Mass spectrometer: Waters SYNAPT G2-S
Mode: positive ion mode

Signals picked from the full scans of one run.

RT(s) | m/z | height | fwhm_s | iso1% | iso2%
451 | 674.503 | 6.2e2 | 7 | - | -
452 | 171.121 | 3.2e2 | 34 | - | -
452 | 262.256 | 2.7e2 | 12 | - | -
452 | 135.118 | 1.6e2 | 13 | - | -
454 | 401.239 | 4.4e2 | 20 | - | -
454 | 181.986 | 3.1e2 | 8 | - | -
454 | 187.148 | 2.8e2 | 6 | - | -
454 | 210.914 | 2.7e2 | 15 | - | -
454 | 291.141 | 2.4e2 | 12 | - | -
454 | 327.196 | 2.0e2 | 12 | - | -
455 | 348.327 | 5.0e2 | 7 | - | -
455 | 105.034 | 3.7e2 | 3 | - | -
455 | 118.066 | 2.0e2 | 26 | - | -
455 | 113.060 | 1.9e2 | 11 | - | -
455 | 467.248 | 1.8e2 | 12 | - | -
456 | 435.201 | 1.1e3 | 3 | - | -
456 | 323.164 | 4.4e2 | 6 | - | -
456 | 352.254 | 3.9e2 | 26 | - | -
456 | 291.215 | 3.2e2 | 6 | - | -
456 | 239.090 | 2.4e2 | 24 | - | -
456 | 273.170 | 1.8e2 | 10 | - | -
456 | 182.964 | 1.7e2 | 11 | - | -
457 | 489.290 | 2.9e2 | 12 | - | -
457 | 146.031 | 2.6e2 | 52 | - | -
458 | 218.157 | 4.1e2 | 18 | - | -
458 | 358.172 | 3.3e2 | 12 | - | -
458 | 364.324 | 3.2e2 | 6 | - | -
458 | 140.961 | 2.7e2 | 13 | - | -
458 | 178.951 | 2.1e2 | 15 | - | -
458 | 115.965 | 2.0e2 | 29 | - | -
459 | 337.259 | 8.8e2 | 3 | - | -
459 | 177.009 | 2.8e2 | 35 | - | -
461 | 280.099 | 4.2e2 | 13 | - | -
461 | 305.112 | 3.5e2 | 4 | - | -
461 | 413.266 | 3.0e2 | 15 | - | -
462 | 209.966 | 5.9e2 | 5 | - | -
462 | 311.126 | 4.1e2 | 7 | - | -
462 | 249.186 | 2.0e2 | 6 | - | -
462 | 281.250 | 1.7e2 | 13 | - | -
463 | 133.063 | 3.6e2 | 10 | - | -
463 | 158.097 | 2.1e2 | 15 | - | -
464 | 732.549 | 6.6e2 | 5 | - | -
464 | 322.181 | 4.4e2 | 6 | - | -
464 | 638.390 | 2.5e2 | 8 | - | -
465 | 105.004 | 3.1e2 | 56 | - | -
465 | 173.078 | 2.1e2 | 8 | - | -
465 | 810.426 | 2.1e2 | 23 | - | -
465 | 644.460 | 2.0e2 | 22 | - | -
466 | 227.201 | 5.7e2 | 7 | - | -
466 | 196.962 | 3.5e2 | 13 | - | -
466 | 413.269 | 3.1e2 | 13 | - | -
466 | 357.217 | 2.5e2 | 10 | - | -
466 | 335.198 | 2.4e2 | 13 | - | -
466 | 329.210 | 2.1e2 | 20 | - | -
467 | 228.269 | 6.6e2 | 5 | - | -
467 | 337.102 | 3.5e2 | 11 | - | -
467 | 211.170 | 2.0e2 | 10 | - | -
467 | 112.007 | 1.8e2 | 10 | - | -
468 | 282.280 | 3.0e2 | 7 | - | -
468 | 141.984 | 2.9e2 | 21 | - | -
470 | 299.219 | 4.3e2 | 9 | - | -
470 | 255.232 | 3.9e2 | 6 | - | -
470 | 321.205 | 3.7e2 | 12 | - | -
470 | 179.064 | 3.3e2 | 9 | - | -
470 | 209.981 | 2.3e2 | 19 | - | -
470 | 235.205 | 2.1e2 | 10 | - | -
470 | 810.438 | 1.6e2 | 5 | - | -
471 | 321.241 | 4.7e2 | 15 | 29 | -
471 | 144.982 | 3.0e2 | 16 | - | -
471 | 229.140 | 2.0e2 | 10 | - | -
471 | 291.140 | 1.8e2 | 17 | - | -
472 | 242.285 | 1.0e3 | 7 | - | -
472 | 319.225 | 6.6e2 | 18 | - | -
472 | 335.166 | 4.6e2 | 20 | - | -
473 | 462.294 | 3.4e2 | 8 | - | -
473 | 337.235 | 2.0e2 | 10 | - | -
473 | 335.201 | 1.7e2 | 7 | - | -
474 | 224.958 | 2.8e2 | 14 | - | -
474 | 150.113 | 2.7e2 | 44 | - | -
474 | 218.938 | 2.2e2 | 13 | - | -
474 | 414.140 | 2.1e2 | 17 | - | -
474 | 423.331 | 1.6e2 | 6 | - | -
475 | 305.245 | 3.1e2 | 8 | - | -
475 | 198.958 | 2.3e2 | 31 | - | -
476 | 269.210 | 5.2e2 | 6 | - | -
476 | 616.464 | 2.4e2 | 6 | - | -
476 | 285.094 | 2.1e2 | 9 | - | -
476 | 489.297 | 1.9e2 | 14 | - | -
476 | 528.409 | 1.8e2 | 7 | - | -
477 | 790.590 | 5.7e2 | 4 | - | -
477 | 507.322 | 1.8e2 | 10 | - | -
478 | 103.956 | 4.0e2 | 13 | - | -
478 | 222.963 | 2.3e2 | 10 | - | -
478 | 440.363 | 1.7e2 | 7 | - | -
478 | 172.095 | 1.7e2 | 9 | - | -
478 | 249.187 | 1.6e2 | 4 | - | -
479 | 397.163 | 6.6e2 | 18 | - | -
479 | 241.215 | 5.2e2 | 12 | - | -
479 | 379.194 | 3.3e2 | 69 | - | -
479 | 190.946 | 3.0e2 | 8 | - | -
479 | 291.143 | 2.5e2 | 8 | - | -
479 | 351.261 | 2.1e2 | 10 | - | -
480 | 275.109 | 8.4e2 | 5 | - | -
480 | 263.199 | 3.0e2 | 5 | - | -
480 | 379.305 | 2.0e2 | 5 | - | -
480 | 229.144 | 1.7e2 | 7 | - | -
481 | 139.989 | 7.0e2 | 89 | - | -
481 | 325.322 | 6.7e2 | 3 | - | -
481 | 358.176 | 3.4e2 | 19 | - | -
482 | 255.281 | 5.1e2 | 4 | - | -
482 | 150.113 | 2.9e2 | 25 | - | -
482 | 398.166 | 2.6e2 | 11 | - | -
483 | 355.153 | 4.8e2 | 6 | - | -
483 | 100.958 | 4.6e2 | 8 | - | -
483 | 348.327 | 2.8e2 | 4 | - | -
483 | 550.338 | 2.2e2 | 15 | - | -
483 | 276.233 | 1.7e2 | 14 | - | -
484 | 282.279 | 4.6e2 | 12 | - | -
484 | 388.343 | 3.0e2 | 4 | - | -
484 | 351.253 | 2.2e2 | 9 | - | -
486 | 357.170 | 9.7e2 | 30 | - | -
486 | 239.091 | 5.9e2 | 13 | - | -
486 | 479.273 | 4.5e2 | 8 | - | -
486 | 153.004 | 2.6e2 | 25 | - | -
486 | 353.230 | 2.5e2 | 8 | - | -
486 | 233.080 | 1.8e2 | 12 | - | -
487 | 325.214 | 6.3e2 | 6 | - | -
487 | 279.233 | 4.3e2 | 48 | - | -
487 | 413.138 | 4.1e2 | 12 | - | -
487 | 379.244 | 3.9e2 | 5 | - | -
487 | 273.166 | 2.1e2 | 12 | - | -
487 | 319.243 | 2.0e2 | 7 | - | -
487 | 358.369 | 1.8e2 | 14 | - | -
487 | 113.060 | 1.7e2 | 7 | - | -
488 | 351.194 | 5.7e2 | 10 | - | -
488 | 498.400 | 5.2e2 | 3 | - | -
488 | 296.293 | 4.7e2 | 12 | - | -
488 | 286.311 | 4.7e2 | 13 | - | -
488 | 528.412 | 4.2e2 | 6 | - | -
488 | 354.287 | 4.1e2 | 9 | - | -
488 | 118.066 | 3.8e2 | 7 | - | -
488 | 572.439 | 3.4e2 | 6 | - | -
488 | 280.097 | 2.9e2 | 20 | - | -
488 | 439.192 | 2.3e2 | 6 | - | -
488 | 313.185 | 2.0e2 | 14 | - | -
488 | 237.076 | 1.9e2 | 12 | - | -
488 | 295.225 | 1.8e2 | 15 | - | -
489 | 587.868 | 1.1e3 | 5 | - | -
489 | 543.339 | 1.1e3 | 4 | 68 | -
489 | 282.281 | 8.9e2 | 8 | - | -
489 | 322.272 | 6.3e2 | 6 | - | -
489 | 339.160 | 3.0e2 | 9 | - | -
489 | 579.354 | 2.6e2 | 7 | - | -
489 | 375.180 | 1.8e2 | 6 | - | -
490 | 119.086 | 9.8e2 | 5 | - | -
490 | 521.328 | 8.0e2 | 4 | 60 | -
490 | 214.254 | 5.1e2 | 3 | - | -
490 | 395.241 | 5.0e2 | 3 | - | -
490 | 865.596 | 4.5e2 | 4 | - | -
490 | 445.252 | 3.8e2 | 5 | - | -
490 | 151.097 | 3.1e2 | 7 | - | -
490 | 385.255 | 2.8e2 | 4 | - | -
490 | 174.129 | 2.5e2 | 18 | - | -
490 | 781.495 | 2.0e2 | 6 | - | -
490 | 797.465 | 1.9e2 | 6 | - | -
490 | 909.621 | 1.8e2 | 4 | - | -
490 | 321.326 | 1.8e2 | 14 | - | -
491 | 693.439 | 7.8e2 | 6 | 32 | -
491 | 821.564 | 6.2e2 | 6 | - | -
491 | 671.457 | 6.2e2 | 9 | - | -
491 | 864.590 | 4.7e2 | 9 | - | -
491 | 753.438 | 4.6e2 | 6 | 58 | -
491 | 980.596 | 3.8e2 | 4 | - | -
491 | 226.217 | 3.0e2 | 7 | - | -
492 | 225.113 | 9.8e2 | 6 | - | -
492 | 709.412 | 9.2e2 | 5 | 28 | -
492 | 445.262 | 8.1e2 | 11 | - | -
492 | 430.283 | 5.1e2 | 6 | - | -
492 | 753.447 | 4.7e2 | 8 | 56 | -
492 | 345.261 | 4.4e2 | 5 | - | -
492 | 715.484 | 3.6e2 | 9 | - | -
492 | 317.209 | 3.4e2 | 8 | - | -
492 | 892.538 | 3.1e2 | 6 | - | -
492 | 468.356 | 3.0e2 | 7 | - | -
493 | 389.291 | 6.8e2 | 4 | - | -
493 | 793.598 | 4.6e2 | 9 | - | -
493 | 737.470 | 3.4e2 | 9 | - | -
493 | 415.151 | 3.1e2 | 4 | - | -
493 | 374.342 | 2.9e2 | 8 | - | -
494 | 297.241 | 1.0e3 | 4 | - | -
494 | 415.367 | 5.6e2 | 3 | - | -
494 | 672.460 | 3.9e2 | 5 | - | -
494 | 145.086 | 2.4e2 | 8 | - | -
495 | 357.213 | 6.2e2 | 7 | - | -
495 | 277.215 | 4.9e2 | 10 | 24 | -
495 | 963.416 | 3.6e2 | 4 | - | -
495 | 379.247 | 2.7e2 | 6 | - | -
495 | 313.187 | 2.1e2 | 7 | - | -
496 | 255.232 | 6.3e2 | 4 | - | -
497 | 250.179 | 2.4e2 | 8 | - | -
